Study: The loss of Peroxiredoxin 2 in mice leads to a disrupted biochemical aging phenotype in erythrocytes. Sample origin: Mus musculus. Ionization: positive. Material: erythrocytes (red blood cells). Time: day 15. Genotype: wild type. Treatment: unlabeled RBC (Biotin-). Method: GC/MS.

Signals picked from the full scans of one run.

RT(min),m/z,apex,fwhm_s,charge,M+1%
6.20,72.0,3.4e6,1,-,-
6.20,135.0,3.1e6,1,1,15
6.20,92.1,2.9e6,1,1,8
6.20,131.1,2.4e6,1,-,-
6.20,295.8,2.2e6,1,-,-
6.20,59.1,2.0e6,1,-,-
6.20,313.3,1.9e6,1,-,-
6.20,115.0,1.8e6,1,-,-
6.20,192.1,1.8e6,1,-,-
6.20,205.1,1.7e6,1,-,-
6.20,119.0,1.4e6,1,-,-
6.20,312.7,1.4e6,1,-,-
6.20,181.0,1.4e6,1,1,18
6.20,77.0,1.3e6,1,-,-
6.20,221.1,1.2e6,1,-,-
6.20,103.0,1.2e6,1,-,-
6.20,210.2,1.2e6,1,-,-
6.20,303.1,1.1e6,1,1,19
6.20,137.0,1.1e6,1,1,9
6.20,269.1,9.8e5,1,1,25
6.20,71.1,9.8e5,1,-,-
6.20,121.0,9.5e5,1,-,-
6.20,190.1,9.5e5,1,-,-
6.20,294.0,9.5e5,1,-,-
6.20,117.0,9.3e5,1,-,-
6.20,105.0,9.0e5,1,-,-
6.20,162.1,8.5e5,1,-,-
6.20,151.1,8.3e5,1,1,15
6.20,165.0,7.8e5,1,1,20
6.20,179.0,6.5e5,1,-,-
6.20,177.0,5.9e5,1,-,-
6.20,130.2,5.8e5,1,-,-
6.20,57.1,5.6e5,1,-,-
6.20,167.0,5.2e5,1,1,15
6.20,61.1,5.1e5,1,-,-
6.20,292.3,5.1e5,1,-,-
6.20,267.0,5.0e5,1,-,-
6.20,76.1,4.8e5,1,-,-
6.20,163.0,4.8e5,2,-,-
6.20,70.1,4.7e5,1,-,-
